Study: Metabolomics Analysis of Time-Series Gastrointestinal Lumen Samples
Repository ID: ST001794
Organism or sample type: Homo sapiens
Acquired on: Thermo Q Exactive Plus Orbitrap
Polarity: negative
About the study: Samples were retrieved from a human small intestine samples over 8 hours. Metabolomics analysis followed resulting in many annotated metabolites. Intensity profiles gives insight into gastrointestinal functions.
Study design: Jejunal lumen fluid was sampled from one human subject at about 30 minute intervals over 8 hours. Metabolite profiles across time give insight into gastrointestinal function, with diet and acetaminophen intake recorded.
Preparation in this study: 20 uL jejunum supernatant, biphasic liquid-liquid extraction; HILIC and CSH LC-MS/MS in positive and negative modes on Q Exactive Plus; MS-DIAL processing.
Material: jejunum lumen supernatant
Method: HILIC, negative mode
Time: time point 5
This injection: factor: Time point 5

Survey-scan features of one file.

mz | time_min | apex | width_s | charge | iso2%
101.023 | 6.08 | 3.1e5 | 5 | - | -
473.144 | 6.08 | 2.9e5 | 4 | 1 | -
275.076 | 6.08 | 1.0e5 | 6 | 1 | -
215.019 | 6.08 | 9.9e4 | 4 | - | -
181.035 | 6.09 | 7.4e5 | 3 | 1 | -
94.979 | 6.09 | 4.1e5 | 4 | - | -
287.007 | 6.09 | 1.1e5 | 3 | - | -
100.932 | 6.11 | 2.9e5 | 6 | - | -
83.012 | 6.11 | 2.3e5 | 2 | 1 | -
131.033 | 6.11 | 2.0e5 | 4 | - | -
465.248 | 6.11 | 1.1e5 | 3 | 1 | -
309.082 | 6.11 | 1.1e5 | 4 | - | -
180.051 | 6.11 | 1.0e5 | 3 | - | -
111.007 | 6.11 | 8.3e5 | 3 | - | -
277.055 | 6.11 | 4.1e5 | 12 | 1 | -
359.061 | 6.11 | 1.9e5 | 4 | 1 | -
115.002 | 6.11 | 1.3e5 | 10 | - | -
190.927 | 6.12 | 1.3e5 | 36 | - | -
435.149 | 6.12 | 1.2e5 | 3 | 1 | -
119.033 | 6.13 | 2.4e5 | 6 | - | -
112.986 | 6.14 | 5.9e5 | 6 | 1 | -
116.927 | 6.14 | 3.2e5 | 10 | - | -
160.840 | 6.14 | 1.8e5 | 20 | - | -
195.086 | 6.14 | 1.1e5 | 5 | - | -
528.298 | 6.15 | 7.8e5 | 3 | 1 | 4
208.985 | 6.15 | 4.7e5 | 34 | - | -
367.102 | 6.15 | 2.1e5 | 24 | - | -
161.008 | 6.15 | 2.1e5 | 36 | - | -
162.838 | 6.15 | 1.8e5 | 20 | - | -
132.866 | 6.15 | 6.9e5 | 8 | - | -
101.023 | 6.15 | 4.8e5 | 7 | 1 | -
179.055 | 6.15 | 4.6e5 | 9 | 1 | -
84.007 | 6.15 | 1.2e5 | 7 | - | -
191.055 | 6.15 | 1.0e5 | 36 | - | -
443.154 | 6.15 | 9.7e4 | 2 | - | -
340.223 | 6.15 | 9.3e4 | 2 | - | -
187.036 | 6.16 | 3.6e5 | 4 | 1 | 36
216.992 | 6.16 | 1.4e5 | 19 | - | -
111.007 | 6.16 | 7.9e5 | 1 | - | -
197.065 | 6.16 | 5.2e5 | 4 | 1 | -
85.028 | 6.16 | 3.8e5 | 4 | - | -
161.044 | 6.16 | 2.1e5 | 21 | - | -
159.028 | 6.16 | 1.2e5 | 23 | - | -
301.092 | 6.16 | 1.2e5 | 3 | - | -
316.165 | 6.16 | 9.3e4 | 3 | - | -
435.197 | 6.17 | 1.8e5 | 4 | 1 | -
243.050 | 6.17 | 1.7e5 | 4 | 1 | -
443.191 | 6.17 | 9.4e4 | 3 | 1 | -
71.012 | 6.18 | 6.7e5 | 20 | 1 | -
623.160 | 6.18 | 4.5e5 | 3 | 1 | 9
61.987 | 6.18 | 3.4e5 | 12 | - | -
103.002 | 6.18 | 2.8e5 | 6 | - | -
337.092 | 6.18 | 1.1e5 | 6 | 1 | -
111.007 | 6.19 | 8.5e5 | 3 | - | -
528.262 | 6.19 | 2.1e5 | 3 | 1 | -
87.007 | 6.19 | 3.7e5 | 4 | 1 | 5
214.995 | 6.19 | 3.6e5 | 21 | - | -
131.033 | 6.19 | 2.9e5 | 5 | - | -
140.984 | 6.19 | 1.1e5 | 9 | - | -
185.021 | 6.20 | 5.1e5 | 6 | 1 | 33
116.927 | 6.20 | 3.1e5 | 2 | - | -
100.932 | 6.20 | 3.1e5 | 8 | - | -
113.023 | 6.20 | 3.0e5 | 9 | - | -
437.120 | 6.20 | 1.7e5 | 2 | - | -
376.223 | 6.20 | 1.2e5 | 3 | 1 | -
141.018 | 6.20 | 1.0e5 | 5 | - | -
149.044 | 6.21 | 8.4e5 | 8 | 1 | -
195.050 | 6.21 | 8.4e5 | 6 | 1 | -
447.149 | 6.21 | 8.0e5 | 2 | 1 | -
313.032 | 6.21 | 6.1e5 | 3 | 1 | 29
259.045 | 6.21 | 4.7e5 | 4 | 1 | -
169.013 | 6.21 | 4.2e5 | 3 | 1 | -
139.002 | 6.21 | 1.4e5 | 4 | - | -
340.051 | 6.21 | 1.3e5 | 3 | - | -
328.161 | 6.21 | 1.2e5 | 2 | 2 | -
165.018 | 6.21 | 9.2e4 | 7 | - | -
263.139 | 6.22 | 2.1e5 | 2 | - | -
133.013 | 6.22 | 1.7e5 | 11 | - | -
227.102 | 6.22 | 1.6e5 | 3 | - | -
232.930 | 6.22 | 1.0e5 | 5 | - | -
656.326 | 6.24 | 3.0e5 | 3 | 1 | -
465.334 | 6.24 | 2.2e5 | 2 | - | -
742.364 | 6.24 | 1.0e5 | 2 | - | -
564.226 | 6.24 | 1.5e5 | 3 | - | -
527.295 | 6.24 | 1.2e5 | 3 | - | -
461.554 | 6.26 | 1.4e5 | 1 | - | -
116.326 | 6.26 | 7.3e5 | 3 | - | -
116.328 | 6.26 | 3.3e5 | 3 | - | -
500.277 | 6.26 | 1.9e5 | 4 | - | -
467.070 | 6.26 | 1.6e5 | 1 | - | -
532.288 | 6.26 | 1.3e5 | 1 | - | -
116.576 | 6.26 | 1.0e5 | 3 | - | -
128.573 | 6.28 | 5.9e5 | 3 | - | -
122.084 | 6.28 | 1.4e5 | 2 | - | -
515.322 | 6.28 | 1.9e5 | 2 | - | -
287.611 | 6.28 | 9.0e4 | 2 | - | -
526.246 | 6.29 | 1.0e5 | 3 | - | -
128.821 | 6.29 | 3.5e5 | 2 | - | -
262.619 | 6.29 | 9.1e4 | 3 | - | -
128.824 | 6.29 | 1.7e5 | 2 | - | -
517.514 | 6.29 | 1.1e5 | 1 | - | -
511.080 | 6.29 | 9.2e4 | 2 | - | -
514.070 | 6.30 | 4.9e5 | 3 | 1 | -
514.507 | 6.30 | 3.1e5 | 2 | 1 | -
582.271 | 6.30 | 9.7e4 | 3 | - | -
132.866 | 6.30 | 4.4e5 | 3 | - | -
111.007 | 6.30 | 1.4e5 | 2 | - | -
169.832 | 6.30 | 1.5e5 | 2 | - | -
167.835 | 6.30 | 1.3e5 | 2 | - | -
160.840 | 6.31 | 7.4e5 | 2 | - | -
162.837 | 6.31 | 7.0e5 | 2 | - | -
255.821 | 6.31 | 3.5e5 | 2 | - | -
257.818 | 6.31 | 3.0e5 | 2 | - | -
197.807 | 6.31 | 3.0e5 | 2 | - | -
112.984 | 6.31 | 2.7e5 | 2 | - | -
164.835 | 6.31 | 2.5e5 | 2 | - | -
195.809 | 6.31 | 2.2e5 | 2 | - | -
199.804 | 6.31 | 1.5e5 | 2 | - | -
259.815 | 6.31 | 1.1e5 | 2 | - | -
61.987 | 6.32 | 2.4e5 | 2 | - | -
131.033 | 6.33 | 3.6e5 | 3 | - | -
141.018 | 6.33 | 1.3e5 | 4 | - | -
140.984 | 6.33 | 9.6e4 | 3 | - | -
237.060 | 6.33 | 8.8e5 | 3 | 1 | -
87.007 | 6.33 | 2.7e5 | 3 | - | -
83.012 | 6.33 | 1.3e5 | 3 | - | -
119.033 | 6.33 | 1.0e5 | 21 | - | -
277.155 | 6.34 | 5.5e5 | 3 | 1 | -
512.267 | 6.34 | 2.5e5 | 2 | 1 | -
103.002 | 6.34 | 2.1e5 | 3 | - | -
532.288 | 6.34 | 1.1e5 | 8 | - | -
201.052 | 6.34 | 9.8e4 | 3 | - | -
313.032 | 6.34 | 9.7e4 | 12 | - | -
131.033 | 6.35 | 3.5e5 | 2 | - | -
165.075 | 6.35 | 3.4e5 | 4 | 1 | -
171.028 | 6.35 | 2.6e5 | 7 | 1 | -
469.181 | 6.35 | 9.4e4 | 3 | 1 | -
184.079 | 6.36 | 3.4e5 | 3 | 1 | -
667.345 | 6.36 | 1.4e5 | 3 | 1 | 7
125.023 | 6.36 | 9.6e4 | 6 | - | -
263.627 | 6.37 | 5.8e5 | 3 | 2 | -
437.238 | 6.37 | 2.2e5 | 3 | 1 | -
140.984 | 6.37 | 9.7e4 | 4 | - | -
550.244 | 6.37 | 9.6e4 | 4 | 1 | -
328.223 | 6.38 | 5.1e5 | 3 | 1 | -
462.285 | 6.38 | 2.9e5 | 3 | 1 | -
101.023 | 6.38 | 2.0e5 | 2 | - | -
216.086 | 6.38 | 2.0e5 | 5 | 1 | -
72.992 | 6.38 | 1.9e5 | 28 | - | -
364.200 | 6.38 | 1.0e5 | 3 | - | -
113.023 | 6.39 | 3.4e5 | 6 | 1 | -
520.249 | 6.39 | 1.0e5 | 3 | 1 | -
87.007 | 6.39 | 3.1e5 | 4 | - | -
75.007 | 6.40 | 1.1e5 | 24 | - | -
287.611 | 6.41 | 4.8e5 | 4 | 2 | -
61.987 | 6.41 | 3.4e5 | 3 | - | -
281.050 | 6.41 | 1.8e5 | 12 | 1 | -
258.025 | 6.41 | 1.4e5 | 17 | 1 | -
200.055 | 6.41 | 1.1e5 | 11 | - | -
116.927 | 6.41 | 3.2e5 | 3 | - | -
100.932 | 6.41 | 2.9e5 | 6 | - | -
365.035 | 6.41 | 1.6e5 | 18 | - | -
100.002 | 6.41 | 1.5e5 | 22 | - | -
84.007 | 6.41 | 1.0e5 | 17 | - | -
117.018 | 6.42 | 1.1e5 | 30 | - | -
237.024 | 6.42 | 1.0e5 | 23 | - | -
263.040 | 6.42 | 1.0e5 | 14 | - | -
83.012 | 6.42 | 1.6e5 | 5 | - | -
146.937 | 6.42 | 1.1e5 | 30 | - | -
71.012 | 6.43 | 7.9e5 | 7 | - | -
113.023 | 6.43 | 3.9e5 | 9 | - | -
219.013 | 6.43 | 2.7e5 | 31 | - | -
500.267 | 6.43 | 2.4e5 | 2 | 1 | -
347.024 | 6.43 | 1.9e5 | 15 | 1 | -
519.076 | 6.43 | 1.6e5 | 3 | 1 | -
305.012 | 6.43 | 1.0e5 | 23 | - | -
111.007 | 6.44 | 7.8e5 | 13 | - | -
132.866 | 6.44 | 7.3e5 | 5 | - | -
208.985 | 6.44 | 5.3e5 | 20 | - | -
112.984 | 6.44 | 5.2e5 | 10 | - | -
134.863 | 6.44 | 4.9e5 | 33 | - | -
254.014 | 6.44 | 4.5e5 | 29 | 1 | -
85.028 | 6.44 | 4.3e5 | 9 | - | -
131.033 | 6.44 | 4.2e5 | 6 | - | -
87.007 | 6.44 | 3.7e5 | 2 | 1 | -
61.987 | 6.44 | 3.5e5 | 1 | - | -
276.035 | 6.44 | 3.1e5 | 15 | - | -
101.023 | 6.44 | 2.6e5 | 12 | - | -
367.102 | 6.44 | 2.3e5 | 20 | - | -
145.013 | 6.44 | 2.2e5 | 30 | - | -
133.013 | 6.44 | 1.7e5 | 7 | - | -
337.092 | 6.44 | 1.5e5 | 20 | - | -
133.049 | 6.44 | 1.4e5 | 20 | - | -
190.927 | 6.44 | 1.2e5 | 30 | - | -
210.982 | 6.45 | 1.7e5 | 19 | - | -
217.029 | 6.45 | 1.2e5 | 14 | - | -
261.127 | 6.45 | 1.2e5 | 3 | - | -
193.034 | 6.45 | 1.1e5 | 31 | - | -
140.984 | 6.45 | 1.1e5 | 6 | - | -
578.245 | 6.46 | 5.3e5 | 2 | 1 | 9
115.919 | 6.46 | 1.1e5 | 15 | - | -
132.866 | 6.47 | 7.1e5 | 2 | - | -
600.227 | 6.47 | 1.5e5 | 2 | 1 | -
462.285 | 6.47 | 1.5e5 | 3 | 1 | -
289.616 | 6.47 | 1.0e5 | 3 | 2 | -
283.102 | 6.47 | 9.8e4 | 3 | - | -
71.012 | 6.47 | 6.8e5 | 2 | - | -
61.987 | 6.47 | 3.7e5 | 8 | - | -
371.001 | 6.48 | 4.4e5 | 2 | 1 | 35
115.002 | 6.48 | 1.4e5 | 19 | - | -
309.082 | 6.48 | 1.4e5 | 4 | - | -
530.278 | 6.48 | 1.1e5 | 2 | 1 | -
317.014 | 6.48 | 9.7e4 | 2 | - | -
187.018 | 6.49 | 4.2e5 | 17 | - | -
331.066 | 6.49 | 4.2e5 | 3 | 1 | -
87.007 | 6.49 | 3.8e5 | 4 | - | -
215.032 | 6.49 | 3.3e5 | 14 | - | -
100.932 | 6.49 | 3.0e5 | 4 | - | -
136.862 | 6.49 | 2.1e5 | 33 | - | -
263.076 | 6.49 | 1.6e5 | 4 | 1 | -
174.011 | 6.49 | 1.6e5 | 23 | - | -
181.070 | 6.49 | 1.3e5 | 22 | - | -
71.012 | 6.50 | 7.4e5 | 6 | - | -
343.102 | 6.50 | 3.9e5 | 3 | 1 | -
299.053 | 6.50 | 1.8e5 | 4 | - | -
179.055 | 6.50 | 1.5e5 | 19 | - | -
217.034 | 6.50 | 1.5e5 | 4 | 1 | -
349.076 | 6.50 | 1.4e5 | 16 | - | -
65.013 | 6.50 | 2.2e5 | 54 | - | -
326.207 | 6.52 | 3.4e5 | 3 | 1 | -
259.075 | 6.53 | 1.6e5 | 3 | 1 | -
502.155 | 6.54 | 2.0e5 | 2 | 1 | -
492.126 | 6.54 | 1.3e5 | 2 | 1 | 25
229.097 | 6.54 | 1.7e5 | 2 | 1 | -
132.866 | 6.55 | 5.6e5 | 1 | - | -
87.007 | 6.55 | 3.8e5 | 2 | - | -
329.063 | 6.55 | 2.8e5 | 4 | 1 | -
147.028 | 6.55 | 1.7e5 | 30 | - | -
524.298 | 6.56 | 4.9e5 | 2 | 1 | 6
293.087 | 6.56 | 1.2e5 | 4 | - | -
381.048 | 6.56 | 1.3e5 | 3 | 1 | -
140.984 | 6.57 | 1.2e5 | 8 | - | -
181.035 | 6.57 | 8.0e5 | 3 | 1 | -
116.927 | 6.57 | 3.9e5 | 10 | - | -
102.955 | 6.57 | 9.7e4 | 16 | - | -
71.012 | 6.58 | 5.8e5 | 3 | - | -
101.023 | 6.58 | 1.8e5 | 6 | - | -
111.007 | 6.59 | 6.5e5 | 2 | - | -
61.987 | 6.59 | 3.2e5 | 1 | - | -
112.985 | 6.59 | 6.0e5 | 16 | - | -
565.300 | 6.59 | 1.2e5 | 2 | 1 | -
208.933 | 6.59 | 1.1e5 | 14 | - | -
116.927 | 6.60 | 3.8e5 | 4 | - | -
87.007 | 6.60 | 3.5e5 | 6 | - | -
161.008 | 6.60 | 3.1e5 | 29 | - | -
103.002 | 6.60 | 1.5e5 | 2 | - | -
520.267 | 6.60 | 1.1e5 | 2 | - | -
201.087 | 6.60 | 1.0e5 | 6 | - | -
85.028 | 6.61 | 3.3e5 | 2 | - | -
150.041 | 6.61 | 1.4e5 | 2 | - | -
100.932 | 6.61 | 2.9e5 | 6 | - | -
71.012 | 6.62 | 4.7e5 | 2 | - | -
142.024 | 6.63 | 2.8e5 | 2 | 1 | -
595.288 | 6.63 | 1.6e5 | 2 | 1 | -
111.007 | 6.64 | 5.8e5 | 3 | - | -
85.028 | 6.64 | 3.0e5 | 2 | - | -
140.009 | 6.64 | 1.9e5 | 4 | - | -
599.319 | 6.64 | 5.5e5 | 2 | 1 | -
112.987 | 6.64 | 3.3e5 | 2 | - | -
457.081 | 6.64 | 3.0e5 | 3 | 1 | -
571.287 | 6.64 | 1.4e5 | 2 | - | -
97.003 | 6.64 | 1.1e5 | 4 | - | -
229.033 | 6.64 | 9.9e4 | 5 | - | -
330.045 | 6.65 | 2.1e5 | 11 | 1 | -
140.984 | 6.66 | 1.0e5 | 5 | - | -
111.007 | 6.67 | 5.4e5 | 4 | - | -
597.303 | 6.67 | 4.7e5 | 2 | 1 | -
411.075 | 6.67 | 1.7e5 | 4 | 1 | -
87.007 | 6.67 | 3.3e5 | 3 | 1 | -
462.176 | 6.67 | 1.3e5 | 3 | 1 | -
101.023 | 6.68 | 1.3e5 | 12 | - | -
133.013 | 6.70 | 1.8e5 | 14 | - | -
166.016 | 6.70 | 1.4e5 | 3 | - | -
232.930 | 6.70 | 1.1e5 | 28 | 1 | -
187.940 | 6.70 | 3.3e5 | 31 | - | -
100.932 | 6.71 | 3.0e5 | 5 | - | -
314.208 | 6.71 | 1.5e5 | 3 | 1 | -
387.071 | 6.71 | 3.2e5 | 2 | 1 | -
593.272 | 6.71 | 3.0e5 | 2 | 1 | -
165.018 | 6.71 | 1.0e5 | 25 | 1 | -
111.007 | 6.73 | 5.1e5 | 4 | - | -
483.115 | 6.73 | 9.7e4 | 4 | 1 | -
182.031 | 6.73 | 6.1e5 | 9 | 1 | -
201.039 | 6.73 | 1.6e5 | 5 | - | -
100.002 | 6.73 | 1.0e5 | 8 | - | -
300.056 | 6.74 | 4.1e5 | 5 | 1 | -
141.018 | 6.74 | 3.7e5 | 6 | 1 | -
305.048 | 6.74 | 1.6e5 | 5 | 1 | -
322.077 | 6.74 | 1.5e5 | 5 | - | -
65.013 | 6.74 | 1.3e5 | 4 | - | -
75.007 | 6.74 | 1.2e5 | 9 | - | -
144.922 | 6.74 | 9.4e4 | 21 | - | -
300.192 | 6.76 | 3.1e5 | 3 | 1 | -
116.927 | 6.76 | 3.3e5 | 3 | - | -
494.311 | 6.76 | 2.0e5 | 3 | 1 | -
391.123 | 6.76 | 1.2e5 | 3 | 1 | -
381.094 | 6.76 | 9.1e4 | 3 | - | -
363.164 | 6.77 | 1.6e5 | 2 | 2 | -
142.997 | 6.77 | 7.8e5 | 3 | - | -
112.984 | 6.77 | 5.2e5 | 5 | - | -
100.932 | 6.77 | 3.0e5 | 3 | - | -
263.139 | 6.77 | 1.3e5 | 2 | - | -
229.155 | 6.79 | 4.8e5 | 6 | 1 | -
259.045 | 6.79 | 2.7e5 | 3 | 1 | -
102.955 | 6.79 | 1.1e5 | 7 | - | -
72.991 | 6.79 | 1.1e5 | 5 | - | -
313.032 | 6.79 | 5.3e5 | 4 | 1 | 32
87.007 | 6.79 | 3.1e5 | 7 | - | -
391.197 | 6.79 | 1.4e5 | 3 | - | -
169.013 | 6.79 | 1.1e5 | 3 | - | -
132.866 | 6.80 | 6.5e5 | 3 | - | -
92.926 | 6.80 | 2.2e5 | 2 | - | -
151.060 | 6.80 | 2.1e5 | 5 | - | -
351.038 | 6.80 | 8.9e4 | 3 | - | -
167.835 | 6.81 | 1.2e5 | 3 | - | -
169.832 | 6.81 | 1.1e5 | 3 | - | -
315.832 | 6.81 | 1.0e5 | 3 | - | -
197.065 | 6.81 | 9.5e4 | 5 | - | -
94.923 | 6.82 | 8.7e5 | 3 | - | -
207.835 | 6.82 | 3.4e5 | 3 | - | -
221.902 | 6.82 | 2.4e5 | 3 | - | -
256.821 | 6.82 | 2.3e5 | 2 | - | -
172.841 | 6.82 | 1.7e5 | 2 | - | -
261.891 | 6.82 | 1.7e5 | 2 | - | -
174.838 | 6.82 | 1.5e5 | 2 | - | -
150.885 | 6.82 | 1.1e5 | 2 | - | -
297.868 | 6.82 | 1.1e5 | 3 | - | -
209.833 | 6.82 | 1.1e5 | 3 | - | -
263.889 | 6.82 | 1.1e5 | 2 | - | -
177.912 | 6.82 | 1.0e5 | 3 | - | -
152.882 | 6.82 | 9.3e4 | 2 | - | -
179.839 | 6.82 | 9.1e4 | 2 | - | -
205.838 | 6.82 | 4.0e5 | 2 | - | -
158.845 | 6.82 | 2.9e5 | 4 | - | -
219.844 | 6.82 | 2.5e5 | 3 | - | -
253.826 | 6.82 | 2.0e5 | 3 | - | -
258.818 | 6.82 | 1.8e5 | 3 | - | -
221.841 | 6.82 | 1.4e5 | 3 | - | -
261.812 | 6.82 | 1.1e5 | 3 | - | -
299.865 | 6.82 | 1.0e5 | 2 | - | -
660.341 | 6.82 | 9.9e4 | 2 | - | -
125.872 | 6.82 | 9.5e4 | 2 | - | -
119.906 | 6.82 | 9.2e4 | 2 | - | -
214.995 | 6.83 | 8.4e5 | 27 | 1 | 31
343.042 | 6.83 | 7.4e5 | 3 | 1 | -
129.018 | 6.83 | 6.3e5 | 2 | - | -
153.867 | 6.83 | 6.2e5 | 3 | - | -
162.841 | 6.83 | 5.8e5 | 2 | - | -
289.056 | 6.83 | 4.2e5 | 3 | 1 | -
166.834 | 6.83 | 2.8e5 | 3 | - | -
85.028 | 6.83 | 2.1e5 | 4 | - | -
196.985 | 6.83 | 1.5e5 | 27 | - | -
115.002 | 6.83 | 1.5e5 | 14 | - | -
325.032 | 6.83 | 1.5e5 | 3 | - | -
511.290 | 6.83 | 1.1e5 | 2 | - | -
213.879 | 6.83 | 1.0e5 | 3 | - | -
226.982 | 6.83 | 9.7e4 | 7 | - | -
208.933 | 6.84 | 7.2e5 | 3 | - | -
210.930 | 6.84 | 4.0e5 | 2 | - | -
70.944 | 6.84 | 3.4e5 | 3 | - | -
100.932 | 6.84 | 3.2e5 | 4 | - | -
341.086 | 6.84 | 2.7e5 | 2 | 1 | -
72.942 | 6.84 | 2.4e5 | 3 | - | -
255.034 | 6.84 | 2.0e5 | 2 | - | -
509.274 | 6.84 | 1.8e5 | 3 | - | -
286.911 | 6.84 | 1.2e5 | 2 | - | -
300.192 | 6.84 | 1.0e5 | 4 | - | -
226.011 | 6.84 | 1.0e5 | 2 | - | -
212.926 | 6.84 | 9.9e4 | 2 | - | -
271.045 | 6.84 | 9.8e4 | 3 | - | -
132.866 | 6.85 | 4.9e5 | 5 | - | -
135.893 | 6.85 | 1.0e5 | 8 | - | -
334.176 | 6.86 | 1.1e5 | 3 | - | -
80.973 | 6.87 | 4.6e5 | 4 | - | -
82.970 | 6.87 | 2.3e5 | 3 | - | -
293.150 | 6.87 | 1.6e5 | 4 | 1 | -
89.023 | 6.87 | 5.3e5 | 3 | - | -
70.944 | 6.87 | 3.0e5 | 4 | - | -
132.922 | 6.87 | 1.2e5 | 3 | - | -
134.893 | 6.88 | 7.3e5 | 8 | - | -
136.890 | 6.88 | 2.2e5 | 9 | - | -
172.956 | 6.88 | 1.5e5 | 4 | - | -
115.919 | 6.88 | 1.3e5 | 10 | - | -
191.815 | 6.88 | 9.2e4 | 5 | - | -
236.928 | 6.89 | 1.3e5 | 4 | - | -
542.354 | 6.89 | 1.2e5 | 3 | 1 | -
153.867 | 6.90 | 6.4e5 | 3 | - | -
155.864 | 6.90 | 4.2e5 | 4 | - | -
100.932 | 6.90 | 3.2e5 | 6 | - | -
277.122 | 6.90 | 1.0e5 | 2 | - | -
